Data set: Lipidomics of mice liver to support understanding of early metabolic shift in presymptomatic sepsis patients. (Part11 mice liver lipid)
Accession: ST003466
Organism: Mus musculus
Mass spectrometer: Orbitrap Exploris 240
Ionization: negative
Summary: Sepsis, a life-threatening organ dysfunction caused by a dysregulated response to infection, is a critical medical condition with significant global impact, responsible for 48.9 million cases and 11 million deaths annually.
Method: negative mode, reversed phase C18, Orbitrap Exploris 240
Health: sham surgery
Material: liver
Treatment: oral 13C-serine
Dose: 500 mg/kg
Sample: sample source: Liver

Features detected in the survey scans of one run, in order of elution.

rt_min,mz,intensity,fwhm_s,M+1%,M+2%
7.98,993.200,3.7e5,10,75,-
7.98,1179.161,1.2e5,5,-,-
7.99,1027.194,6.5e5,12,-,-
7.99,1092.103,4.3e5,15,-,-
7.99,502.859,1.7e5,16,-,-
7.99,1055.096,1.7e5,9,63,-
7.99,1054.094,1.5e5,3,-,-
7.99,1114.228,1.2e5,9,-,-
8.00,1090.184,2.2e5,12,-,-
8.00,1037.210,1.7e5,9,-,-
8.01,972.221,5.9e5,9,49,-
8.01,1068.065,2.0e5,11,76,-
8.01,570.846,1.5e5,9,-,-
8.01,434.872,1.5e5,18,-,-
8.01,508.876,1.4e5,13,-,-
8.02,995.199,4.6e5,12,78,73
8.02,671.120,2.8e5,6,41,-
8.02,288.936,2.6e5,10,-,-
8.02,836.580,1.6e5,7,-,-
8.02,1080.113,1.5e5,11,-,-
8.02,1048.117,1.4e5,7,-,-
8.02,787.165,1.4e5,6,-,-
8.02,390.095,1.1e5,3,-,-
8.03,298.047,4.3e5,8,-,-
8.03,1065.212,3.6e5,12,89,70
8.03,1063.230,3.6e5,10,104,-
8.03,741.160,2.9e5,8,-,-
8.03,299.044,2.8e5,9,-,-
8.03,985.212,2.6e5,7,81,75
8.03,372.901,2.4e5,14,-,-
8.03,1005.152,2.0e5,10,76,78
8.03,995.126,1.9e5,9,74,95
8.03,867.186,1.9e5,9,80,-
8.03,989.151,1.7e5,6,-,-
8.03,729.177,1.3e5,12,-,-
8.03,1067.126,1.2e5,7,-,-
8.03,1115.225,1.2e5,5,-,-
8.03,931.226,1.0e5,7,-,-
8.04,508.122,3.2e5,7,-,-
8.04,1030.455,2.8e5,10,54,-
8.04,1054.152,2.6e5,14,-,-
8.04,1028.193,2.4e5,12,-,-
8.04,1101.133,2.3e5,14,-,-
8.04,581.068,2.1e5,8,-,-
8.04,1091.181,1.7e5,10,72,-
8.04,248.900,1.6e5,11,-,-
8.04,1076.111,1.4e5,7,92,84
8.04,1012.232,1.3e5,7,94,-
8.04,317.072,1.2e5,9,-,-
8.04,988.151,1.2e5,10,-,-
8.04,730.176,1.1e5,8,-,-
8.05,579.070,3.7e5,9,-,-
8.05,1093.103,2.9e5,13,73,-
8.05,1034.161,2.4e5,8,-,-
8.05,878.504,2.2e5,10,-,-
8.05,1047.116,1.9e5,12,-,-
8.05,968.485,1.8e5,10,-,-
8.05,1038.209,1.7e5,10,88,55
8.05,509.119,1.7e5,7,-,-
8.05,339.200,1.7e5,40,-,-
8.05,582.068,1.3e5,6,-,-
8.05,1063.124,1.3e5,9,-,-
8.05,944.266,1.1e5,7,-,-
8.06,669.119,4.5e5,8,66,-
8.06,203.074,2.2e5,16,-,-
8.06,884.466,2.2e5,12,-,-
8.06,1036.159,2.1e5,10,-,-
8.06,1070.064,1.6e5,11,-,-
8.06,1025.440,1.5e5,7,-,-
8.06,1065.125,1.4e5,10,-,-
8.06,1076.177,1.2e5,8,-,-
8.06,941.268,1.1e5,9,-,-
8.06,313.054,9.2e4,5,-,-
8.08,203.087,5.3e5,15,-,-
8.08,580.071,2.9e5,6,-,-
8.08,1089.185,2.2e5,12,-,-
8.08,776.522,2.1e5,8,-,-
8.08,976.233,2.0e5,10,-,-
8.08,1020.428,1.7e5,7,-,-
8.08,1079.111,1.7e5,13,-,-
8.08,890.467,1.4e5,7,-,-
8.08,593.123,1.3e5,14,-,-
8.09,895.484,6.3e5,10,43,-
8.09,507.121,6.2e5,8,-,-
8.09,900.498,5.7e5,10,67,18
8.09,822.481,3.3e5,12,-,-
8.09,1092.425,2.2e5,9,45,-
8.09,201.071,2.1e5,16,-,-
8.09,841.579,1.9e5,8,-,-
8.09,742.160,1.6e5,9,-,-
8.09,1035.159,1.6e5,12,-,-
8.09,916.472,1.4e5,12,-,-
8.09,978.442,1.4e5,4,-,-
8.09,1049.115,1.2e5,9,-,-
8.09,969.492,1.2e5,8,-,-
8.09,968.424,1.1e5,7,-,-
8.10,1091.105,3.4e5,9,-,-
8.10,1090.105,3.1e5,14,-,-
8.10,1075.177,3.0e5,12,-,-
8.10,1024.438,2.4e5,9,-,-
8.10,1102.131,2.0e5,7,55,-
8.10,952.437,2.0e5,13,-,-
8.10,1100.133,1.9e5,13,-,-
8.10,824.482,1.6e5,9,-,-
8.10,879.507,1.6e5,10,-,-
8.10,946.494,1.2e5,8,-,-
8.10,227.494,1.1e5,18,-,-
8.11,862.490,3.0e5,8,67,-
8.11,1037.087,2.0e5,13,-,-
8.11,926.498,2.0e5,7,-,-
8.11,1098.444,1.5e5,11,-,-
8.11,916.112,9.6e4,8,-,-
8.12,773.534,3.9e5,9,50,-
8.12,898.502,1.7e5,5,-,-
8.12,1160.413,1.4e5,6,-,-
8.12,763.512,1.1e5,3,-,-
8.12,937.181,1.1e5,7,85,-
8.12,878.592,9.7e4,6,-,-
8.12,969.430,9.4e4,3,-,-
8.13,840.576,3.1e5,8,-,-
8.13,796.598,1.7e5,9,-,-
8.13,343.994,1.4e5,48,-,-
8.13,827.518,1.2e5,6,-,-
8.13,909.449,9.3e4,7,-,-
8.14,926.075,3.5e5,7,-,-
8.14,895.160,2.6e5,20,-,-
8.14,744.227,2.6e5,7,-,-
8.14,848.485,2.3e5,11,86,-
8.14,863.184,2.1e5,5,-,-
8.14,744.208,1.8e5,8,-,-
8.14,672.100,1.7e5,8,-,-
8.14,673.097,1.5e5,7,-,-
8.14,982.089,1.3e5,7,-,-
8.14,919.207,1.2e5,10,80,-
8.14,927.503,1.1e5,5,-,-
8.15,892.172,6.0e5,9,78,64
8.15,859.185,4.4e5,8,70,64
8.15,865.591,3.1e5,7,40,-
8.15,927.562,1.4e5,9,-,-
8.15,1480.035,1.3e5,8,-,-
8.16,852.575,6.2e5,14,63,-
8.16,653.087,3.2e5,8,66,63
8.16,744.052,2.1e5,8,-,-
8.16,811.127,2.1e5,7,59,54
8.16,718.520,2.0e5,11,-,-
8.16,773.469,1.3e5,9,-,-
8.16,858.187,1.2e5,6,-,-
8.16,933.577,8.9e4,7,-,-
8.17,922.077,6.4e5,7,91,110
8.17,794.142,2.4e5,7,-,-
8.17,671.099,2.4e5,7,-,-
8.17,1431.024,1.4e5,6,-,-
8.17,1048.429,1.3e5,5,-,-
8.17,1110.398,8.7e4,9,-,-
8.18,912.453,5.2e5,9,52,-
8.18,845.468,4.0e5,10,49,-
8.18,855.593,1.8e5,9,-,-
8.18,927.075,1.8e5,5,43,-
8.18,235.926,1.6e5,7,-,-
8.18,994.173,1.6e5,5,-,-
8.18,993.171,1.4e5,6,-,-
8.18,491.359,1.3e5,15,-,-
8.20,790.536,3.7e5,9,50,-
8.20,879.195,3.3e5,8,86,70
8.20,980.439,2.4e5,9,51,-
8.20,772.465,2.3e5,9,-,-
8.20,918.205,1.7e5,9,-,-
8.20,828.493,1.7e5,10,58,-
8.20,866.455,1.1e5,8,-,-
8.20,803.197,1.0e5,7,-,-
8.20,975.429,9.3e4,9,-,-
8.20,1057.042,9.1e4,5,-,-
8.21,850.481,5.4e5,8,36,17
8.21,812.475,2.4e5,9,45,-
8.21,876.477,1.9e5,9,59,-
8.21,1042.412,1.5e5,10,-,-
8.21,1430.023,1.2e5,5,-,-
8.21,840.454,1.1e5,10,-,-
8.21,1147.094,9.7e4,5,-,-
8.22,896.562,6.3e5,9,53,20
8.22,522.083,4.4e5,7,-,-
8.22,819.550,1.1e5,11,82,-
8.22,886.534,1.0e5,9,-,-
8.22,774.467,8.8e4,8,-,-
8.23,595.100,3.3e5,8,-,-
8.23,523.080,2.6e5,9,37,-
8.23,964.549,2.4e5,11,47,-
8.23,974.423,1.8e5,10,-,-
8.23,959.536,1.8e5,9,-,-
8.23,810.566,1.8e5,11,51,-
8.23,798.469,1.5e5,8,-,-
8.23,799.480,1.4e5,8,-,-
8.23,918.472,1.4e5,8,64,-
8.23,714.147,1.1e5,5,-,-
8.23,902.426,1.0e5,10,65,-
8.23,465.247,9.7e4,21,-,-
8.24,788.523,3.5e5,9,46,-
8.24,834.449,1.2e5,9,-,-
8.24,713.145,1.0e5,9,-,-
8.25,1026.520,1.9e5,12,69,-
